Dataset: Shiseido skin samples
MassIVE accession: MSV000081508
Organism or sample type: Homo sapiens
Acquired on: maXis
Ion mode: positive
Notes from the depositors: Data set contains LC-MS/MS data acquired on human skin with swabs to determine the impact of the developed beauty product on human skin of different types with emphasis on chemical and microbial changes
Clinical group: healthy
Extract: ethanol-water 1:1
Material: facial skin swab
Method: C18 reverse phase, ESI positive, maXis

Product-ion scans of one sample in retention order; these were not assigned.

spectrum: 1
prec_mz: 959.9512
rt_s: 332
mass | Rel. Int.
----- | -----
115.079 | 12.6
490.727 | 4.5
502.281 | 2.4
511.330 | 9.0
557.789 | 19.0
574.148 | 15.0
609.233 | 8.1
633.370 | 6.1
658.009 | 15.9
670.825 | 8.1
677.958 | 11.8
708.278 | 6.6
717.772 | 9.5
744.988 | 3.2
751.412 | 10.0
814.951 | 14.6
815.748 | 6.9
829.658 | 6.6
833.097 | 12.2
842.961 | 8.4
902.020 | 8.7
902.682 | 7.2
916.426 | 8.2
918.634 | 7.7
938.976 | 8.5
942.802 | 11.1
957.537 | 11.1
959.956 | 100.0

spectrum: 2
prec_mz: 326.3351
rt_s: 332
mass | Rel. Int.
----- | -----
89.065 | 3.9
141.130 | 2.2
150.021 | 2.1
152.073 | 5.4
251.101 | 2.8
286.161 | 1.7
289.881 | 2.6
290.893 | 3.3
308.902 | 3.5
323.030 | 2.8
324.322 | 2.9
326.338 | 100.0

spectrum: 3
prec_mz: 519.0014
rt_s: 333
mass | Rel. Int.
----- | -----
103.075 | 37.7
177.108 | 56.2
187.112 | 44.3
200.123 | 56.6
205.151 | 51.3
213.137 | 35.1
223.092 | 43.4
233.184 | 32.0
235.156 | 40.8
304.675 | 42.1
315.166 | 50.0
319.934 | 32.4
320.912 | 36.8
321.236 | 45.2
325.833 | 43.0
333.183 | 41.2
358.981 | 44.7
359.201 | 36.4
389.967 | 36.0
424.480 | 44.3
443.102 | 36.8
443.489 | 59.2
463.794 | 37.7
469.956 | 37.3
472.035 | 47.4
483.465 | 35.5
507.487 | 100.0
510.011 | 50.0

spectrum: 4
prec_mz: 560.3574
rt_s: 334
mass | Rel. Int.
----- | -----
89.057 | 47.9
103.074 | 27.1
104.078 | 29.1
117.091 | 34.0
129.082 | 29.5
133.088 | 41.8
147.100 | 36.1
161.117 | 27.9
205.143 | 25.4
227.148 | 45.1
233.077 | 28.7
252.865 | 40.6
267.182 | 33.2
319.173 | 33.6
373.214 | 59.0
407.220 | 36.9
409.006 | 39.4
431.252 | 41.0
439.323 | 34.8
447.968 | 42.2
451.357 | 28.3
456.795 | 43.8
470.718 | 44.7
473.799 | 27.9
529.770 | 36.1
536.039 | 43.0
558.316 | 100.0
558.402 | 27.9

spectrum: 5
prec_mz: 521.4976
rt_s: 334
mass | Rel. Int.
----- | -----
89.057 | 25.1
90.059 | 29.2
103.073 | 53.7
147.106 | 31.2
175.147 | 27.4
183.938 | 38.3
191.127 | 60.3
196.083 | 26.3
209.126 | 26.3
214.942 | 24.0
235.113 | 28.3
267.113 | 32.3
271.157 | 31.2
335.224 | 32.6
344.346 | 28.0
365.250 | 28.3
365.878 | 24.6
393.240 | 25.7
394.233 | 26.3
421.744 | 28.3
461.263 | 38.3
470.946 | 33.2
483.290 | 25.1
493.301 | 24.0
495.336 | 28.9
498.484 | 40.6
498.996 | 26.6
507.501 | 100.0

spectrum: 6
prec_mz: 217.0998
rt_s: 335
mass | Rel. Int.
----- | -----
105.038 | 6.6
157.090 | 8.6
172.092 | 7.1
192.986 | 5.4
194.106 | 6.5
217.103 | 100.0

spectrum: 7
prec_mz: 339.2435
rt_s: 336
mass | Rel. Int.
----- | -----
111.081 | 42.9
125.129 | 66.9
159.110 | 52.6
162.076 | 54.9
220.102 | 71.4
242.917 | 69.9
250.942 | 81.9
252.904 | 48.9
269.906 | 69.2
272.894 | 67.7
286.996 | 44.4
291.863 | 78.2
312.921 | 75.2
328.865 | 100.0
330.389 | 80.5
331.229 | 51.9
337.106 | 64.7
337.233 | 51.9

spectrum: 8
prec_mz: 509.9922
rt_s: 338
mass | Rel. Int.
----- | -----
89.066 | 26.2
90.013 | 20.6
103.072 | 20.9
229.919 | 36.0
233.068 | 22.5
250.907 | 17.7
255.133 | 25.9
257.907 | 24.9
275.884 | 27.5
280.244 | 23.0
301.162 | 21.7
350.238 | 26.5
362.929 | 20.4
395.486 | 24.9
429.069 | 18.0
433.251 | 21.4
435.776 | 16.9
442.481 | 25.1
446.788 | 16.9
447.359 | 26.5
451.490 | 32.5
454.809 | 24.3
466.798 | 23.0
489.170 | 19.6
499.127 | 17.7
507.493 | 100.0
507.996 | 38.1

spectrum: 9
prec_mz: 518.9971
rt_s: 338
mass | Rel. Int.
----- | -----
95.047 | 23.8
107.087 | 19.2
117.093 | 36.9
133.082 | 22.0
147.101 | 27.9
166.026 | 14.7
177.114 | 24.4
184.070 | 19.3
195.109 | 17.6
209.108 | 20.3
221.135 | 14.5
254.868 | 16.8
322.859 | 16.8
388.981 | 23.2
401.209 | 16.2
421.333 | 18.0
442.487 | 21.1
454.940 | 21.7
463.836 | 17.4
473.195 | 14.5
473.822 | 18.8
489.984 | 18.0
491.805 | 20.9
498.490 | 38.5
498.999 | 26.7
501.873 | 15.9
507.499 | 100.0
516.516 | 23.6

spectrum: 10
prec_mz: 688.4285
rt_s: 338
mass | Rel. Int.
----- | -----
89.060 | 7.7
117.093 | 11.9
133.074 | 9.3
170.080 | 10.0
179.132 | 7.5
193.150 | 10.2
220.159 | 7.8
235.154 | 8.2
285.166 | 8.2
296.363 | 8.1
348.389 | 12.7
357.230 | 8.3
379.722 | 7.4
424.338 | 11.1
429.840 | 12.3
460.329 | 9.0
467.288 | 8.0
496.803 | 7.7
512.577 | 8.3
539.253 | 11.9
589.701 | 9.4
615.742 | 9.1
627.759 | 10.6
635.398 | 7.9
685.413 | 17.3
685.944 | 22.2
686.468 | 14.1
688.429 | 100.0

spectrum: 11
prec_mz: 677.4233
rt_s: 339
mass | Rel. Int.
----- | -----
89.063 | 33.8
103.074 | 39.7
117.092 | 100.0
133.104 | 36.2
147.102 | 66.6
191.131 | 37.3
205.147 | 26.5
209.126 | 36.2
231.133 | 34.8
335.297 | 26.1
361.865 | 28.2
398.782 | 33.1
399.091 | 36.6
450.790 | 39.4
462.746 | 40.8
481.943 | 27.5
490.177 | 26.1
492.589 | 31.7
564.048 | 26.8
585.381 | 34.2
603.316 | 33.4
618.792 | 31.3
619.382 | 26.8
620.700 | 34.8
630.035 | 28.6
643.396 | 30.0
663.005 | 27.2
675.394 | 42.5

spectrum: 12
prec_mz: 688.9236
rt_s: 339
mass | Rel. Int.
----- | -----
89.057 | 23.3
103.073 | 41.9
103.103 | 36.6
104.077 | 32.6
161.118 | 28.6
165.112 | 36.6
177.121 | 28.9
189.064 | 24.9
351.242 | 25.2
353.910 | 33.6
363.752 | 25.2
399.098 | 23.6
413.797 | 26.2
420.330 | 36.9
458.823 | 29.6
492.794 | 35.6
519.289 | 28.9
572.726 | 24.6
575.904 | 37.6
591.008 | 26.9
597.082 | 26.6
618.293 | 38.2
619.862 | 28.6
631.257 | 37.9
650.403 | 31.2
685.447 | 34.2
686.457 | 35.6
688.927 | 100.0
